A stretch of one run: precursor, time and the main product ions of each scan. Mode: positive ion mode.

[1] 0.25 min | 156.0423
high [over 50%]: m/z 156.0420
mid [15 to 50%]: m/z 74.0966
low [up to 15%]: m/z 75.0999,96.9217,96.9685,98.9189,110.0713,112.0522,130.0630,131.0665

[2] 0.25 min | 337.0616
high [over 50%]: m/z 96.9218,337.0611
mid [15 to 50%]: m/z 80.9479,82.9449,204.0244
low [up to 15%]: m/z 90.9766,132.0032,140.0682,203.0767,279.0555

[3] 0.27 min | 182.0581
high [over 50%]: m/z 182.0578
mid [15 to 50%]: m/z 125.0210
low [up to 15%]: m/z 100.1119,136.0758,140.0681

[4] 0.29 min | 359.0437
high [over 50%]: m/z 359.0433
mid [15 to 50%]: m/z 199.9906,269.0478,287.0581
low [up to 15%]: m/z 62.9821,132.0033,204.0243,255.0322,257.0479,301.0372

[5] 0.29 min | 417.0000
high [over 50%]: m/z 381.0255
mid [15 to 50%]: m/z 199.9907
low [up to 15%]: m/z 96.9217,112.8957,255.0323,269.0479,323.0194,337.0351,359.0434,382.0285

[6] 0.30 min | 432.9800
high [over 50%]: m/z 396.9988
low [up to 15%]: m/z 80.9479,82.9449,112.8957,135.0030,337.0610,359.0434,375.0167,398.0017,398.9987

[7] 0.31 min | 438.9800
high [over 50%]: m/z 403.0075
low [up to 15%]: m/z 62.9821,80.9480,96.9218,135.0030,154.9691,160.0604,199.9905,381.0244,404.0109

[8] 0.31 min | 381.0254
high [over 50%]: m/z 199.9907,203.0527,381.0255
mid [15 to 50%]: m/z 135.0029,164.9301,255.0323,323.0197
low [up to 15%]: m/z 62.9821,80.9479,82.9450

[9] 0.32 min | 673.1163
high [over 50%]: m/z 315.0788,337.0613
mid [15 to 50%]: m/z 381.0254
low [up to 15%]: m/z 199.9908,204.0244,279.0555,316.0821,338.0644,382.0283,673.1156

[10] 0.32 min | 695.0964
high [over 50%]: m/z 315.0796,337.0614,359.0434
mid [15 to 50%]: m/z 269.0478,403.0072
low [up to 15%]: m/z 112.8959,204.0247,287.0583,360.0469,695.0983

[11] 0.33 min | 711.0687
high [over 50%]: m/z 315.0791,353.0358,375.0170
mid [15 to 50%]: m/z 337.0611,359.0439
low [up to 15%]: m/z 112.8957,316.0822,331.0584,376.0179,418.9893

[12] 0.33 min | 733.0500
high [over 50%]: m/z 315.0791
mid [15 to 50%]: m/z 353.0367,375.0153,397.0003
low [up to 15%]: m/z 112.8967,269.0520,316.0872,331.0582,337.0643,359.0495

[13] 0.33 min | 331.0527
high [over 50%]: m/z 331.0528
mid [15 to 50%]: m/z 287.0543
low [up to 15%]: m/z 56.9652,181.0677,199.0757,225.0545,243.0646,261.0759,269.0444,305.0643

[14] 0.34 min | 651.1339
high [over 50%]: m/z 315.0789
mid [15 to 50%]: m/z 359.0433
low [up to 15%]: m/z 182.0422,199.9908,269.0476,287.0584,316.0824,360.0466

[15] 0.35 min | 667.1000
high [over 50%]: m/z 315.0789,375.0152
mid [15 to 50%]: m/z 331.0531
low [up to 15%]: m/z 112.0518,315.0440,316.0830,353.0408,374.9665,376.0183,377.0158

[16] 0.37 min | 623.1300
high [over 50%]: m/z 331.0443
mid [15 to 50%]: m/z 243.0646,287.0543
low [up to 15%]: m/z 225.0547,261.0799,269.0435,305.0651,315.0790,332.0479,349.0550

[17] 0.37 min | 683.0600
high [over 50%]: m/z 315.0787
mid [15 to 50%]: m/z 316.0823,390.9935
low [up to 15%]: m/z 309.7489,315.0448,317.0868,391.9942

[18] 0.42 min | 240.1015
high [over 50%]: m/z 240.1016
low [up to 15%]: m/z 74.0243,84.0814,120.0128,120.9673,128.0468,151.9854,172.9549,222.0469,222.0769

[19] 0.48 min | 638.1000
high [over 50%]: m/z 160.0605,293.0969
mid [15 to 50%]: m/z 132.0658
low [up to 15%]: m/z 88.0400,96.1188,125.9677,161.0649,294.1035,343.3297

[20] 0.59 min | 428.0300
high [over 50%]: m/z 136.0619
mid [15 to 50%]: m/z 331.0448
low [up to 15%]: m/z 70.0656,84.0815,225.0574,240.1830,243.0670,247.0599,287.0590,376.4495

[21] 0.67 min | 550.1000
high [over 50%]: m/z 188.0707
mid [15 to 50%]: m/z 146.0601,205.0974
low [up to 15%]: m/z 112.1008,189.0743,206.1036,302.0188,346.0109,347.0212

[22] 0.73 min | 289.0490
high [over 50%]: m/z 261.0541
mid [15 to 50%]: m/z 279.0647
low [up to 15%]: m/z 56.9656,192.0334,215.0520,217.0651,235.0786,243.0470,262.0578,280.0729

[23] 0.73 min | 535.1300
high [over 50%]: m/z 331.0442
mid [15 to 50%]: m/z 188.0728,243.0689,287.0547,305.0703
low [up to 15%]: m/z 205.1013,225.0561,332.0507,349.0607,449.2924

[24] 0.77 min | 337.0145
high [over 50%]: m/z 197.0768,215.0901,267.0455
mid [15 to 50%]: m/z 141.9995,204.0274,261.0568,279.0591,311.0389
low [up to 15%]: m/z 268.0501,269.0466

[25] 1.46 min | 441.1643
high [over 50%]: m/z 395.1587
mid [15 to 50%]: m/z 396.1627
low [up to 15%]: m/z 70.0657,217.0763,321.1259,397.1708

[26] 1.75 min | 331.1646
high [over 50%]: m/z 254.1171
mid [15 to 50%]: m/z 239.1215,255.1208,282.1166,331.1649
low [up to 15%]: m/z 224.1066,239.0962,281.1322,296.1325,299.1386

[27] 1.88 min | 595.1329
high [over 50%]: m/z 317.0462
mid [15 to 50%]: m/z 318.0549
low [up to 15%]: m/z 70.0660,159.0446,271.9645,272.1960,301.0800,319.0491,327.8294,485.3103

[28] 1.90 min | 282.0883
high [over 50%]: m/z 124.0870,206.0389
mid [15 to 50%]: m/z 108.0443,125.0906,158.0066,207.0426,282.0892
low [up to 15%]: m/z 92.0493,159.0101,205.0470

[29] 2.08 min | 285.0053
high [over 50%]: m/z 225.9684,267.9785
mid [15 to 50%]: m/z 143.0730,268.9818
low [up to 15%]: m/z 117.0573,158.0837,211.9896,226.9717,238.9999,266.9844

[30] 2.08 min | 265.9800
high [over 50%]: m/z 223.9705,225.9683
mid [15 to 50%]: m/z 117.0572,143.0748,224.9770,265.9813
low [up to 15%]: m/z 81.0707,187.0657,195.9776,220.9083

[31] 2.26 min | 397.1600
high [over 50%]: m/z 397.1600
low [up to 15%]: m/z 113.0209,361.1832

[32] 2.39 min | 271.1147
high [over 50%]: m/z 271.1147

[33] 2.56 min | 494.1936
high [over 50%]: m/z 203.0705
mid [15 to 50%]: m/z 299.1059,494.1945
low [up to 15%]: m/z 86.0970,184.0750,273.1256,315.1378,320.1518,329.1572,347.1639

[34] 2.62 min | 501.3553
high [over 50%]: m/z 102.0914
mid [15 to 50%]: m/z 501.3544
low [up to 15%]: m/z 81.0705,84.0816,86.0971,103.0951,118.0874,123.1182,128.1088,370.7565

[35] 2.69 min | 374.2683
high [over 50%]: m/z 374.2691
mid [15 to 50%]: m/z 187.0894,215.0848,261.0866
low [up to 15%]: m/z 152.0723,194.0838,197.0742,259.1111,262.0930,314.8177

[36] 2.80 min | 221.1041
high [over 50%]: m/z 176.9810,199.9966
mid [15 to 50%]: m/z 90.9767,174.9872,194.9945,198.0040,205.1344
low [up to 15%]: m/z 72.0814,175.0300,179.0724

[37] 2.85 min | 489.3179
high [over 50%]: m/z 102.0913
mid [15 to 50%]: m/z 86.0974,345.1931,489.3163
low [up to 15%]: m/z 97.8770,123.1179,279.2110,318.3065,397.8496,453.1927

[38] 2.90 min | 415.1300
high [over 50%]: m/z 415.1261
low [up to 15%]: m/z 185.0992,198.1165,205.8793,235.1841,347.8622,375.8592,379.1529

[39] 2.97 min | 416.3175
high [over 50%]: m/z 416.3162
mid [15 to 50%]: m/z 170.0271,226.0896
low [up to 15%]: m/z 180.0858,227.0960,347.8628,353.0743,365.8715,375.8580,392.0859

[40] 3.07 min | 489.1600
high [over 50%]: m/z 489.1645
low [up to 15%]: m/z 108.0259,126.0445,133.1135,145.0926,328.1501,413.4446

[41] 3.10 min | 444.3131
high [over 50%]: m/z 299.1372,444.3112
mid [15 to 50%]: m/z 187.1497
low [up to 15%]: m/z 102.0919,143.0964,145.1028,188.1525,198.2280,300.1451,326.9381

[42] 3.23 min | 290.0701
high [over 50%]: m/z 201.0548,267.0532,285.0637
mid [15 to 50%]: m/z 202.0588
low [up to 15%]: m/z 56.9656,173.0613,241.0776,252.0325,268.0617,286.0709

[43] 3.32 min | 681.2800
high [over 50%]: m/z 299.1375
mid [15 to 50%]: m/z 152.0725,205.0992,300.1478,429.1649
low [up to 15%]: m/z 187.0885,190.0886,299.1083,430.1755,514.1903

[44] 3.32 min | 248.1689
high [over 50%]: m/z 208.0751
mid [15 to 50%]: m/z 171.0565,180.0620,217.0802
low [up to 15%]: m/z 135.0806,189.0675,193.0701,199.0698,203.9384,226.9542

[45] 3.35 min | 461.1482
high [over 50%]: m/z 415.1427
mid [15 to 50%]: m/z 341.1055,416.1459
low [up to 15%]: m/z 131.0018,149.0135,225.0466,323.0967,342.1156,397.1399,415.0892

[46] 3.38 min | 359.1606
high [over 50%]: m/z 188.0706
mid [15 to 50%]: m/z 120.9675,130.0670,146.0601,263.1619,295.1502
low [up to 15%]: m/z 81.0705,123.1182,189.0754,202.1092

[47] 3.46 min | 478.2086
high [over 50%]: m/z 302.1743
mid [15 to 50%]: m/z 303.1782
low [up to 15%]: m/z 86.0972,89.0602,112.0770,123.0455,133.0662,134.0686,179.1320,217.0890

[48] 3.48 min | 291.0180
high [over 50%]: m/z 133.0649
mid [15 to 50%]: m/z 55.9348,132.0656,160.0603,183.0114,268.0021
low [up to 15%]: m/z 134.0683,194.0030,224.0161,286.0124

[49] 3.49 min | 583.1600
high [over 50%]: m/z 583.1612
low [up to 15%]: m/z 89.0604,145.1925,312.7271

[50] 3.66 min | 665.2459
high [over 50%]: m/z 188.0707,315.1010,315.1382
mid [15 to 50%]: m/z 233.0918,269.0961
low [up to 15%]: m/z 101.0241,187.0893,189.0767,316.1421,333.1129

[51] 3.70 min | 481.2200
high [over 50%]: m/z 481.2166
mid [15 to 50%]: m/z 270.2016
low [up to 15%]: m/z 104.1077,121.1025,133.1585,164.9216,184.0754,199.1150,299.7320,354.0889

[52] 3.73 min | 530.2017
high [over 50%]: m/z 443.1411
mid [15 to 50%]: m/z 172.9427,190.9533,195.9590,213.9693,425.1305,444.1440
low [up to 15%]: m/z 154.9320,345.1727,407.1194

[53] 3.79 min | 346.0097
high [over 50%]: m/z 112.0995
mid [15 to 50%]: m/z 70.0659,217.0302,302.0182
low [up to 15%]: m/z 116.9516,172.0312,186.0470,230.0003,243.0091,346.0121

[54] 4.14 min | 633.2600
high [over 50%]: m/z 299.1382
mid [15 to 50%]: m/z 300.1471,633.2695
low [up to 15%]: m/z 89.0602,188.0723,255.1164,271.1464,301.1208,427.1569,429.1714

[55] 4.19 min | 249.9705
high [over 50%]: m/z 203.9383,208.9437,226.9540
mid [15 to 50%]: m/z 185.9278
low [up to 15%]: m/z 93.0707,121.1025,153.0557,207.1049,226.9332,227.9567

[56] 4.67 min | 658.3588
high [over 50%]: m/z 110.0600,339.2682,448.3215
mid [15 to 50%]: m/z 192.1048,321.2624,464.3255
low [up to 15%]: m/z 229.1603,337.2572,465.3273,466.3363

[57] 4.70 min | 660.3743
high [over 50%]: m/z 184.0735,448.3225
mid [15 to 50%]: m/z 110.0599,321.2620,339.2693,449.3260
low [up to 15%]: m/z 86.0968,192.1041,340.2763,466.3427

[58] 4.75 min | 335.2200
high [over 50%]: m/z 335.2183
low [up to 15%]: m/z 75.9849,95.0858,184.0744,217.9881,247.2039,313.1715,316.7763,317.2139,318.2177

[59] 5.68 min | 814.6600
high [over 50%]: m/z 184.0733
low [up to 15%]: m/z 86.0964,124.9998,146.9817,185.0768,186.0778

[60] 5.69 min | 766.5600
high [over 50%]: m/z 184.0733
mid [15 to 50%]: m/z 86.0964
low [up to 15%]: m/z 60.0811,124.9997,146.9817,185.0768

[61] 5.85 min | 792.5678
high [over 50%]: m/z 184.0733
mid [15 to 50%]: m/z 86.0964,146.9817
low [up to 15%]: m/z 57.0702,60.0811,71.0857,81.0699,95.0854,124.9999,185.0768

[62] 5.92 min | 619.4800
high [over 50%]: m/z 339.2502
mid [15 to 50%]: m/z 340.2542
low [up to 15%]: m/z 73.0289,184.0750,185.1384,218.8342,290.8576,543.3582

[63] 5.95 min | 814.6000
high [over 50%]: m/z 184.0733
low [up to 15%]: m/z 60.0812,86.0964,124.9998,146.9818,185.0769,186.0777

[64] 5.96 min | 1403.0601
high [over 50%]: m/z 146.9817
mid [15 to 50%]: m/z 86.0964,184.0732
low [up to 15%]: m/z 81.0704,83.0866,93.0705,95.0859,623.5106,625.5192,806.5754

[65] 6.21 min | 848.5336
high [over 50%]: m/z 146.9817,184.0733
mid [15 to 50%]: m/z 86.0964
low [up to 15%]: m/z 85.1017,95.0857,125.0005,597.4948,598.4992,721.4870,780.5665

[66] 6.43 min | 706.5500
high [over 50%]: m/z 184.0733
mid [15 to 50%]: m/z 185.0768
low [up to 15%]: m/z 60.0811,86.0964,124.9998,186.0775

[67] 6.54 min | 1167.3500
high [over 50%]: m/z 184.0733
mid [15 to 50%]: m/z 86.0963,146.9816
low [up to 15%]: m/z 71.0861,81.0705,125.0006,184.0498,185.0786,597.4968,1107.2830

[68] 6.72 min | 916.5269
high [over 50%]: m/z 146.9817
mid [15 to 50%]: m/z 86.0963
low [up to 15%]: m/z 253.0533,329.1785,575.5135,597.4901,598.4980,751.8636,780.5551,832.6617

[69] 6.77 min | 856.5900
high [over 50%]: m/z 86.0964,146.9818,184.0733
low [up to 15%]: m/z 57.0706,67.0550,71.0862,91.0549,95.0862,673.5249,674.5295

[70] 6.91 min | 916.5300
high [over 50%]: m/z 146.9818
mid [15 to 50%]: m/z 86.0964
low [up to 15%]: m/z 81.0704,83.0860,526.9357,597.4948,598.4981,721.4888,780.5584,781.5600

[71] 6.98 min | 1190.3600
high [over 50%]: m/z 146.9817,184.0734
mid [15 to 50%]: m/z 86.0964
low [up to 15%]: m/z 57.0706,71.0736,71.0861,81.0704,95.0862,111.9268,950.5521

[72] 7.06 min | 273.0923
high [over 50%]: m/z 273.0937
low [up to 15%]: m/z 67.7178,106.3072,143.7737,184.5300,215.7353

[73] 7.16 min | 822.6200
high [over 50%]: m/z 184.0733
mid [15 to 50%]: m/z 86.0964
low [up to 15%]: m/z 60.0815,125.0000,146.9816,184.0504,185.0773

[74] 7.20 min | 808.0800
high [over 50%]: m/z 184.0733
mid [15 to 50%]: m/z 86.0964,146.9817
low [up to 15%]: m/z 60.0811,67.0545,81.0699,95.0854,124.9999,185.0768,625.5121

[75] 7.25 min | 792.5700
high [over 50%]: m/z 184.0733
mid [15 to 50%]: m/z 86.0964,146.9817
low [up to 15%]: m/z 57.0703,60.0812,67.0545,81.0700,95.0854,124.9998,185.0770

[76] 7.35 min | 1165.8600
high [over 50%]: m/z 86.0963,146.9817,184.0732
low [up to 15%]: m/z 57.0706,71.0861,81.0704,87.1006,95.0865,542.5070,597.4955

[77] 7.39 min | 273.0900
high [over 50%]: m/z 273.0937
low [up to 15%]: m/z 273.0667,273.1708,273.2202

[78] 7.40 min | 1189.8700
high [over 50%]: m/z 86.0965,146.9818,184.0733
low [up to 15%]: m/z 57.0706,67.0547,71.0736,71.0863,81.0703,87.1005,185.0789

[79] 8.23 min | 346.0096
high [over 50%]: m/z 112.0995
mid [15 to 50%]: m/z 302.0232
low [up to 15%]: m/z 70.0658,162.0095,217.0282,226.8960,243.0074,303.0258,309.1167,322.8670

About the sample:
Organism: Homo sapiens
MS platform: Q Exactive
Preparation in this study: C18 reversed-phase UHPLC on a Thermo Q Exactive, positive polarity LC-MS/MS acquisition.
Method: C18 RP-UHPLC, positive mode, Q Exactive
Material: blood plasma
Dataset: ONR HumanStudy
MassIVE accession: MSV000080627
